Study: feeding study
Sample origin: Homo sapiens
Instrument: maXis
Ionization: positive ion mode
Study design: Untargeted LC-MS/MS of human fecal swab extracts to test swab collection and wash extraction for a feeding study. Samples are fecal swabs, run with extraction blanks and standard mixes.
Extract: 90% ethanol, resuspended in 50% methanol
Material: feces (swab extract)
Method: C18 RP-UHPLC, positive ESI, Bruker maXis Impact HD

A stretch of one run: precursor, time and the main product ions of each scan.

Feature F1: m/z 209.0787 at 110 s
peaks = [(176.9793, 3), (163.0577, 8), (162.0551, 100), (151.0718, 4), (148.0400, 8), (145.0502, 7), (144.0441, 19), (134.0581, 13), (117.0507, 3), (116.0486, 15)]

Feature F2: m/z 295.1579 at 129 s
peaks = [(295.1543, 11), (293.1744, 3), (293.1365, 4), (237.1098, 14), (235.1270, 4), (235.1036, 3), (195.0998, 6), (193.1343, 3), (179.0662, 6), (150.0765, 5), (137.0827, 7), (136.0759, 100), (132.1003, 4), (129.0995, 4), (123.0826, 11), (121.0642, 3), (119.0487, 23), (113.0552, 3), (107.0466, 4), (95.0857, 4), (92.0587, 4), (91.0544, 20), (84.0804, 4)]

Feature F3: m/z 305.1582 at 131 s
peaks = [(305.1571, 100), (249.1105, 6), (209.0602, 5), (193.0858, 4), (175.0870, 5), (172.0458, 5), (170.0531, 4), (169.0817, 4), (158.0642, 13), (157.0760, 12), (137.0594, 5), (132.0446, 7), (130.0635, 7), (123.0815, 5), (111.0791, 4), (110.0701, 4), (82.9960, 4)]

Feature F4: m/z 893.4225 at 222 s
peaks = [(893.4210, 10), (818.3889, 10), (503.2471, 4), (502.2472, 14), (494.2301, 7), (493.2299, 14), (429.1963, 5), (403.2051, 5), (402.2065, 22), (401.2024, 100), (393.1874, 5), (392.1798, 14), (383.1898, 7), (329.1818, 6), (328.1505, 5), (326.1696, 23), (300.1565, 9), (298.1743, 4), (265.1182, 9), (237.1211, 6), (229.1162, 15), (228.1034, 5), (227.1022, 32), (219.1312, 4), (211.1073, 4), (201.1222, 15), (199.1050, 8), (136.0757, 16)]

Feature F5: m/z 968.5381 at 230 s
peaks = [(968.5400, 39), (966.4445, 8), (727.4370, 9), (726.4196, 30), (725.4167, 100), (707.4120, 8), (627.3448, 17), (626.3513, 67), (612.3360, 12), (609.3250, 8), (608.3474, 11), (598.3647, 9), (581.3278, 13), (528.2835, 13), (527.2816, 26), (509.2702, 7), (499.2878, 11), (482.2579, 13), (428.2137, 15), (414.1972, 9), (410.2058, 9), (398.2368, 7), (343.1988, 14), (316.1375, 7), (315.1295, 25), (312.2314, 8), (244.1287, 48), (229.1145, 7)]

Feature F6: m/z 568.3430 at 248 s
peaks = [(555.3264, 11), (355.1991, 7), (339.1625, 8), (326.1423, 9), (325.1628, 10), (323.1482, 7), (311.1467, 8), (303.1688, 9), (283.1141, 8), (269.1256, 8), (267.1126, 7), (243.1342, 9), (231.1719, 7), (229.1516, 10), (223.1057, 9), (215.1377, 18), (209.0773, 11), (201.1230, 11), (188.1080, 8), (187.1078, 100), (187.0704, 10), (180.1035, 11), (159.0953, 7), (136.0751, 7), (120.0801, 13), (110.0702, 7), (86.0966, 9), (70.0665, 10)]

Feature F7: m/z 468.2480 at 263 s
peaks = [(468.2489, 6), (345.1750, 24), (344.1715, 100), (343.1643, 19), (286.1606, 5), (285.1591, 20), (271.1422, 3), (156.0759, 4), (110.0709, 3)]

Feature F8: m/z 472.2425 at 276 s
peaks = [(469.3117, 3), (348.1617, 5), (347.1598, 19), (345.1486, 4), (303.1692, 10), (251.1254, 4), (209.0780, 6), (193.0847, 4), (181.1042, 13), (181.0844, 4), (180.1014, 100), (168.0652, 6), (124.0744, 3), (123.0411, 7)]

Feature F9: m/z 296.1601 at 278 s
peaks = [(286.1621, 13), (285.1582, 85), (284.1476, 9), (283.1409, 20), (271.1442, 20), (270.1345, 12), (269.1291, 16), (239.1537, 7), (237.1077, 12), (225.1372, 20), (224.1283, 8), (212.1278, 23), (211.1219, 40), (197.1077, 8), (196.0997, 6), (180.1010, 15), (179.1006, 6), (165.0721, 6), (164.0696, 42), (136.0746, 28), (126.0888, 9), (125.0821, 41), (124.0751, 100), (123.0807, 10), (110.0599, 42), (106.0668, 11), (96.0797, 23), (81.0557, 7)]

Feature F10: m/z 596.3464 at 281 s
peaks = [(594.3295, 10), (593.3246, 23), (471.2650, 3), (470.2602, 12), (469.2509, 13), (468.2445, 15), (346.1751, 7), (345.1715, 56), (344.1697, 100), (343.1634, 49)]

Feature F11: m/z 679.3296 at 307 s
peaks = [(677.3258, 12), (554.2432, 17), (536.2357, 9), (464.2770, 11), (449.1773, 10), (429.1670, 20), (389.1666, 31), (369.2442, 12), (344.1627, 13), (343.1670, 16), (327.1683, 9), (317.1873, 18), (301.1525, 30), (279.1256, 9), (266.1009, 10), (265.0961, 10), (264.0835, 12), (211.0885, 9), (209.0757, 14), (197.0767, 17), (195.0993, 12), (193.1061, 11), (192.1003, 100), (181.0828, 9), (180.1003, 9), (166.0847, 10), (137.0565, 11), (111.0778, 10)]

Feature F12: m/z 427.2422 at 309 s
peaks = [(427.2412, 100), (425.2171, 16), (373.2718, 14), (355.2570, 19), (353.2472, 12), (343.1866, 14), (326.1814, 12), (325.1726, 28), (277.1410, 13), (215.1048, 14), (209.0789, 24), (195.0980, 15), (193.0822, 17), (183.0626, 13), (175.1085, 12), (163.0722, 12), (161.0581, 18), (159.1140, 12), (151.0412, 11), (147.0783, 25), (145.0635, 15), (137.0574, 16), (133.0628, 14), (131.0837, 14), (123.0778, 12), (123.0402, 17), (119.0854, 15), (109.0617, 12)]
